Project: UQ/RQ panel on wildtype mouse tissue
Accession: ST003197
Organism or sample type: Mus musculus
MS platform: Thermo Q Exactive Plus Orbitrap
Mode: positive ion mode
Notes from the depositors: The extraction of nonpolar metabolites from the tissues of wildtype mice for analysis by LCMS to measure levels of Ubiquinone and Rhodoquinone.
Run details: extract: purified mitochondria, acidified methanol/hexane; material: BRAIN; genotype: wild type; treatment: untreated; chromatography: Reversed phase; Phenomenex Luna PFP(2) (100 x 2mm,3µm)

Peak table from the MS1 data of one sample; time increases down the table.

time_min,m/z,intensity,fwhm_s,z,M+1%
3.77,882.511,5.3e4,33,-,-
3.77,852.508,4.6e4,12,-,-
3.78,866.522,4.4e4,6,-,-
3.79,626.523,9.3e4,87,-,-
3.80,821.567,7.5e4,16,-,-
3.80,846.543,4.2e4,10,-,-
3.81,903.586,9.4e4,11,-,-
3.82,890.645,8.6e4,5,1,58
3.82,889.565,6.3e4,5,-,-
3.84,861.523,6.6e4,5,-,-
3.85,820.584,1.4e5,49,-,-
3.91,856.584,1.6e5,6,1,47
3.92,821.587,9.7e4,13,-,-
3.93,799.578,1.5e5,12,-,-
3.93,819.586,9.9e4,5,-,-
3.93,810.911,9.6e4,11,-,-
3.93,800.563,8.9e4,11,-,-
3.93,922.722,7.5e4,9,-,-
3.93,626.518,6.7e4,8,-,-
3.93,864.648,6.4e4,3,-,-
3.93,924.741,6.1e4,13,-,-
3.94,782.270,1.4e5,16,-,-
3.94,928.762,1.1e5,13,-,-
3.94,750.560,7.9e4,4,-,-
3.94,761.957,7.8e4,9,-,-
3.95,761.816,1.4e5,17,-,-
3.95,761.211,9.7e4,20,-,-
3.95,817.689,9.6e4,6,-,-
3.95,665.462,4.5e4,7,-,-
3.96,782.799,1.1e5,10,-,-
3.96,898.728,9.9e4,14,-,-
3.96,860.616,9.6e4,13,-,-
3.96,762.876,7.8e4,16,-,-
3.96,761.120,6.4e4,8,-,-
3.96,977.779,5.0e4,7,-,-
3.97,765.606,8.7e4,17,-,-
3.97,695.500,8.3e4,5,-,-
3.97,886.731,5.1e4,4,-,-
3.98,819.595,8.5e4,12,-,-
3.98,696.508,6.8e4,4,-,-
3.99,656.565,1.3e5,30,-,-
3.99,862.631,9.2e4,9,-,-
3.99,817.700,8.8e4,14,-,-
3.99,858.734,7.8e4,12,1,56
4.01,952.775,1.2e5,16,1,54
4.01,824.609,8.8e4,13,-,-
4.01,861.619,6.6e4,6,-,-
4.02,976.775,8.4e4,15,-,-
4.02,950.753,7.0e4,13,1,77
4.02,758.221,5.3e4,17,-,-
4.02,912.747,4.1e4,8,-,-
4.03,839.646,1.1e5,6,-,-
4.03,872.714,7.1e4,15,-,-
4.04,864.645,5.2e4,5,-,-
4.05,914.756,6.4e4,11,-,-
4.05,886.742,6.4e4,6,-,-
4.05,671.502,5.6e4,3,-,-
4.05,977.769,5.1e4,8,-,-
4.06,772.579,1.6e5,71,-,-
4.06,884.745,1.1e5,17,-,-
4.06,858.587,9.2e4,6,-,-
4.06,817.676,7.0e4,4,-,-
4.06,658.499,5.8e4,4,-,-
4.06,876.725,5.5e4,6,-,-
4.07,854.578,7.2e4,6,-,-
4.07,614.478,6.8e4,4,-,-
4.07,978.785,4.4e4,5,-,-
4.08,716.556,1.5e5,23,1,56
4.09,673.520,5.2e4,2,-,-
4.10,818.596,1.2e5,8,-,-
4.10,724.532,5.5e4,13,1,63
4.10,863.629,4.2e4,3,-,-
4.11,634.454,1.6e5,12,-,-
4.11,678.479,1.5e5,16,1,51
4.11,644.499,1.2e5,21,-,-
4.11,600.469,1.2e5,19,-,-
4.11,635.462,1.1e5,4,-,-
4.11,616.463,7.2e4,22,-,-
4.11,603.451,5.9e4,3,-,-
4.11,649.493,5.2e4,9,-,-
4.11,637.465,5.0e4,10,1,51
4.11,759.227,4.4e4,19,-,-
4.11,892.663,4.3e4,7,-,-
4.12,655.571,1.3e5,4,-,-
4.12,623.449,6.0e4,10,2,49
4.12,689.515,5.6e4,8,-,-
4.12,736.031,4.7e4,4,-,-
4.12,601.941,4.3e4,9,-,-
4.13,642.517,1.3e5,5,-,-
4.13,723.524,7.8e4,11,-,-
4.13,660.486,6.5e4,12,-,-
4.13,742.577,5.2e4,9,-,-
4.13,828.539,4.9e4,8,-,-
4.13,636.484,4.6e4,6,2,41
4.15,614.482,1.1e5,11,-,-
4.15,920.696,8.4e4,12,1,54
4.15,665.462,8.2e4,8,-,-
4.15,606.461,8.2e4,8,-,-
4.15,878.506,7.2e4,5,1,53
4.15,626.497,6.5e4,6,-,-
4.15,964.723,6.0e4,9,1,58
4.15,635.990,5.9e4,7,-,-
4.15,896.669,5.8e4,5,-,-
4.15,810.107,4.8e4,14,-,-
4.16,722.506,1.3e5,9,-,-
4.16,688.519,1.1e5,23,1,52
4.16,635.478,1.0e5,6,-,-
4.16,772.621,9.2e4,4,-,-
4.16,876.661,7.5e4,10,-,-
4.16,906.530,7.2e4,7,-,-
4.16,665.000,5.9e4,9,1,30
4.16,643.523,5.5e4,4,-,-
4.16,714.539,5.5e4,6,-,-
4.16,800.566,5.1e4,4,-,-
4.16,698.518,4.9e4,5,-,-
4.16,799.560,4.8e4,5,-,-
4.16,918.685,4.7e4,7,-,-
4.16,868.149,4.1e4,11,-,-
4.17,642.508,1.6e5,11,-,-
4.17,708.486,1.4e5,22,-,-
4.17,686.537,1.2e5,20,1,42
4.17,610.619,9.0e4,18,1,35
4.17,693.529,8.4e4,8,-,-
4.17,681.484,8.3e4,13,-,-
4.17,648.981,7.4e4,12,-,-
4.17,698.534,7.3e4,9,-,-
4.17,615.467,6.5e4,10,-,-
4.17,670.515,5.4e4,6,-,-
4.17,742.558,5.3e4,4,-,-
4.17,907.521,4.2e4,4,1,50
4.19,723.046,7.1e4,7,1,27
4.19,665.010,6.5e4,7,1,27
4.19,904.702,5.9e4,7,-,-
4.19,610.498,5.4e4,6,-,-
4.19,800.546,4.2e4,3,-,-
4.20,612.507,9.9e4,15,1,40
4.20,606.471,7.7e4,6,2,69
4.20,752.066,5.4e4,13,-,-
4.21,756.556,1.3e5,2,-,-
4.21,631.363,1.3e5,5,-,-
4.21,603.966,1.2e5,13,-,-
4.21,648.482,1.1e5,11,-,-
4.21,677.501,1.1e5,7,2,70
4.21,693.539,9.4e4,6,-,-
4.21,707.024,9.2e4,11,-,-
4.21,619.456,9.0e4,11,2,68
4.21,694.030,6.9e4,8,-,-
4.21,757.570,6.9e4,8,-,-
4.21,701.550,6.6e4,5,-,-
4.21,709.493,6.6e4,23,-,-
4.21,819.588,6.1e4,8,-,-
4.21,817.450,6.0e4,4,-,-
4.21,781.085,5.9e4,8,-,-
4.21,802.600,5.9e4,3,-,-
4.21,660.494,5.7e4,4,-,-
4.21,704.531,5.3e4,4,-,-
4.21,854.583,5.0e4,5,-,-
4.21,608.473,4.8e4,10,-,-
4.21,712.591,4.5e4,5,-,-
4.22,856.515,1.4e5,9,1,70
4.22,860.665,5.7e4,6,-,-
4.22,867.657,5.6e4,14,-,-
4.23,844.609,4.6e4,9,-,-
4.23,617.475,4.4e4,6,-,-
4.24,929.654,4.3e4,4,1,69
4.25,659.494,6.4e4,13,-,-
4.25,675.529,5.3e4,7,1,54
4.26,700.544,1.1e5,22,1,57
4.26,736.043,8.3e4,12,-,-
4.26,765.064,7.8e4,12,-,-
4.26,604.463,6.9e4,13,2,40
4.26,823.101,6.2e4,11,-,-
4.26,925.680,5.5e4,7,-,-
4.26,668.526,5.3e4,6,-,-
4.26,992.740,4.4e4,7,-,-
4.26,852.123,4.3e4,15,-,-
4.27,721.572,1.1e5,3,-,-
4.27,633.490,9.2e4,13,-,-
4.27,794.086,7.0e4,12,1,34
4.28,880.630,9.9e4,10,-,-
4.28,816.635,7.0e4,5,-,-
4.28,640.542,6.0e4,12,-,-
4.28,924.645,5.6e4,8,-,-
4.28,745.592,5.2e4,6,-,-
4.28,884.689,4.0e4,7,-,-
4.29,640.552,5.5e4,5,-,-
4.29,601.467,5.0e4,6,-,-
4.30,691.532,1.5e5,12,-,-
4.30,728.583,1.3e5,2,-,-
4.30,862.625,9.4e4,4,1,65
4.30,618.585,8.4e4,5,-,-
4.30,684.557,7.5e4,13,-,-
4.30,634.450,7.3e4,26,-,-
4.30,858.641,6.3e4,12,1,69
4.30,909.676,5.5e4,10,1,80
4.30,881.139,4.5e4,10,2,162
4.31,837.610,1.1e5,4,-,-
4.31,652.553,8.2e4,11,1,45
4.31,868.675,7.2e4,9,-,-
4.31,867.664,6.6e4,7,-,-
4.31,722.513,6.4e4,7,-,-
4.31,614.482,6.0e4,10,1,61
4.31,869.713,5.2e4,6,-,-
4.31,714.553,4.9e4,6,-,-
4.31,888.647,4.5e4,12,1,80
4.32,784.562,1.0e5,7,-,-
4.32,934.613,8.5e4,7,-,-
4.32,814.643,7.8e4,6,-,-
4.32,896.689,7.3e4,10,-,-
4.32,670.530,6.7e4,11,-,-
4.32,816.626,6.2e4,6,-,-
4.32,843.691,6.0e4,4,-,-
4.32,842.648,5.1e4,10,-,-
4.32,630.496,5.0e4,12,-,-
4.32,666.556,4.7e4,7,-,-
4.32,803.556,4.5e4,3,-,-
4.32,882.668,4.4e4,7,-,-
4.32,912.713,4.4e4,11,-,-
4.32,818.592,4.3e4,6,-,-
4.32,740.624,4.2e4,3,-,-
4.33,615.369,1.3e5,3,1,40
4.33,766.646,6.7e4,3,-,-
4.33,901.735,6.0e4,8,-,-
4.33,654.565,5.9e4,6,-,-
4.33,704.528,5.4e4,9,-,-
4.33,968.682,4.4e4,15,1,75
4.33,876.642,4.4e4,4,-,-
4.34,737.554,8.1e4,2,-,-
4.34,621.436,6.3e4,6,-,-
4.34,895.685,4.8e4,7,-,-
4.34,938.702,4.6e4,9,-,-
4.34,649.531,4.2e4,6,-,-
4.34,639.574,4.2e4,8,-,-
4.34,769.641,4.1e4,3,-,-
4.35,847.631,1.1e5,3,-,-
4.35,721.054,6.7e4,10,-,-
4.35,935.614,5.8e4,7,-,-
4.35,692.033,5.5e4,10,-,-
4.35,819.577,4.7e4,2,-,-
4.35,940.719,4.5e4,6,-,-
4.35,712.590,4.2e4,4,-,-
4.36,792.687,1.4e5,4,-,-
4.36,716.539,1.3e5,4,-,-
4.36,766.534,7.1e4,6,-,-
4.36,866.652,6.7e4,10,-,-
4.36,872.641,5.1e4,2,-,-
4.36,623.383,5.0e4,4,-,-
4.37,836.132,1.3e5,6,1,33
4.37,638.571,9.7e4,8,-,-
4.37,701.431,8.7e4,2,-,-
4.37,766.668,7.8e4,4,1,49
4.37,652.562,6.3e4,6,-,-
4.37,873.631,5.6e4,11,2,67
4.37,622.544,5.2e4,11,-,-
4.37,650.539,5.1e4,6,-,-
4.37,792.556,5.0e4,6,-,-
4.37,854.566,4.3e4,6,1,80
4.38,894.685,6.4e4,8,-,-
4.38,779.092,5.5e4,8,1,29
4.38,793.673,5.3e4,6,-,-
4.38,905.646,5.1e4,2,-,-
4.39,684.540,1.1e5,5,1,53
4.39,852.653,9.2e4,7,-,-
4.39,769.515,8.4e4,4,-,-
4.39,722.637,4.7e4,4,-,-
4.39,636.562,4.7e4,9,-,-
4.40,647.621,1.3e5,3,-,-
4.40,664.618,8.2e4,6,-,-
4.40,865.154,8.0e4,6,1,37
4.40,711.443,6.2e4,7,-,-
4.40,665.632,5.3e4,4,-,-
4.40,984.773,4.1e4,4,-,-
4.41,901.757,5.3e4,4,-,-
4.41,917.710,4.7e4,2,-,-
4.42,621.610,1.3e5,6,-,-
4.42,893.687,6.5e4,7,-,-
4.42,922.713,5.8e4,9,-,-
4.42,894.172,5.7e4,7,-,-
4.42,774.448,4.4e4,4,1,47
4.43,797.582,6.6e4,4,-,-
4.43,703.559,5.5e4,9,-,-
4.43,627.416,5.5e4,4,-,-
4.43,621.453,5.4e4,4,-,-
4.44,752.513,6.6e4,3,-,-
4.45,710.450,8.6e4,3,-,-
4.45,623.381,8.3e4,2,1,46
4.45,610.602,6.3e4,2,-,-
4.45,709.498,4.9e4,5,-,-
4.45,961.762,4.2e4,2,-,-
4.46,722.499,8.8e4,3,1,60
4.47,962.760,5.2e4,5,-,-
4.48,850.260,1.3e5,2,-,-
4.48,852.251,9.9e4,2,-,-
4.48,978.767,8.3e4,3,-,-
4.48,750.644,6.7e4,2,-,-
4.48,920.707,6.5e4,4,-,-
4.48,743.584,5.9e4,5,-,-
4.48,708.616,4.2e4,5,-,-
4.49,918.699,1.6e5,2,-,-
4.49,889.643,1.4e5,3,-,-
4.49,952.776,1.2e5,5,-,-
4.49,608.571,1.1e5,5,-,-
4.49,919.716,9.6e4,2,-,-
4.50,810.277,1.5e5,6,-,-
4.50,811.089,1.4e5,3,-,-
4.50,769.660,1.3e5,2,-,-
4.50,607.559,1.2e5,5,-,-
4.50,976.765,1.1e5,5,-,-
4.50,950.757,1.1e5,3,-,-
4.50,686.397,1.0e5,33,-,-
4.50,639.385,9.6e4,2,-,-
4.50,669.421,8.2e4,8,-,-
4.50,613.518,6.2e4,4,-,-
4.50,727.597,5.9e4,6,-,-
4.50,600.614,5.2e4,4,-,-
4.51,859.724,1.6e5,5,-,-
4.51,832.241,1.4e5,5,-,-
4.51,885.758,1.1e5,6,-,-
4.51,742.577,9.7e4,7,-,-
4.51,641.532,6.9e4,3,-,-
4.52,738.502,1.5e5,5,-,-
4.52,718.550,1.2e5,4,-,-
4.53,771.581,1.6e5,4,-,-
4.53,953.774,1.3e5,6,-,-
4.53,623.613,1.2e5,3,-,-
4.53,717.425,1.1e5,3,-,-
4.53,642.520,1.0e5,2,-,-
4.53,843.624,8.7e4,5,-,-
4.53,713.446,7.9e4,8,-,-
4.53,667.533,6.7e4,3,-,-
4.54,601.525,1.2e5,4,-,-
4.54,913.746,1.1e5,6,-,-
4.54,717.563,9.8e4,4,-,-
4.54,912.755,7.8e4,6,-,-
4.54,627.532,7.7e4,2,-,-
4.54,689.524,5.2e4,6,-,-
4.55,615.580,1.6e5,3,-,-
4.55,922.710,1.5e5,3,-,-
4.55,618.615,1.4e5,6,-,-
4.55,941.710,1.3e5,4,-,-
4.55,844.651,1.2e5,8,-,-
4.55,636.622,1.2e5,2,-,-
4.55,944.692,1.0e5,3,-,-
4.55,924.740,9.7e4,5,-,-
4.55,713.580,6.7e4,2,-,-
4.56,644.489,1.5e5,3,-,-
4.56,719.539,1.2e5,4,-,-
4.56,950.776,1.1e5,4,-,-
4.56,919.718,9.9e4,4,-,-
4.56,915.733,9.1e4,2,-,-
4.56,656.551,7.6e4,5,-,-
4.56,657.551,7.4e4,4,-,-
4.56,896.720,7.3e4,4,-,-
4.56,943.712,6.5e4,3,-,-
4.56,654.632,6.1e4,4,-,-
4.56,726.586,5.8e4,2,-,-
4.57,641.473,1.2e5,2,-,-
4.57,628.499,8.4e4,10,-,-
4.57,894.724,7.8e4,4,-,-
4.57,978.783,7.8e4,7,-,-
4.57,696.616,6.7e4,2,-,-
4.57,724.642,4.9e4,3,-,-
4.58,696.473,1.4e5,2,1,43
4.58,694.638,6.9e4,7,-,-
4.58,707.632,4.6e4,6,-,-
4.58,678.604,4.4e4,7,-,-
4.58,752.665,4.4e4,7,-,-
4.58,911.758,4.3e4,5,-,-
4.59,724.509,9.3e4,3,-,-
4.59,908.754,4.6e4,2,-,-
4.59,889.666,4.3e4,4,-,-
4.60,706.640,6.4e4,7,-,-
4.60,756.571,4.5e4,3,-,-
4.61,614.545,1.1e5,5,-,-
4.61,764.666,6.3e4,6,-,-
4.62,961.798,1.6e5,5,1,63
4.62,692.514,9.5e4,3,1,36
4.62,956.866,7.7e4,4,-,-
4.62,785.578,4.3e4,2,-,-
4.63,960.774,1.1e5,4,-,-
4.63,702.537,5.2e4,5,-,-
4.63,663.589,4.8e4,4,-,-
4.64,662.598,8.7e4,6,-,-
4.64,858.673,5.5e4,7,1,66
4.64,672.521,4.9e4,64,1,37
4.64,668.635,4.8e4,10,-,-
4.64,642.516,4.2e4,3,-,-
4.65,728.576,6.8e4,5,-,-
4.65,624.605,5.9e4,6,-,-
4.65,622.580,4.6e4,6,-,-
4.66,860.697,1.5e5,3,1,51
4.66,824.681,1.3e5,4,-,-
4.66,902.696,9.5e4,4,1,63
4.66,720.652,7.9e4,4,-,-
4.66,863.622,4.7e4,5,-,-
4.66,721.642,4.6e4,6,-,-
4.66,944.746,4.3e4,6,-,-
4.66,890.740,4.2e4,4,-,-
4.67,916.748,1.1e5,4,1,65
4.67,936.750,6.9e4,8,-,-
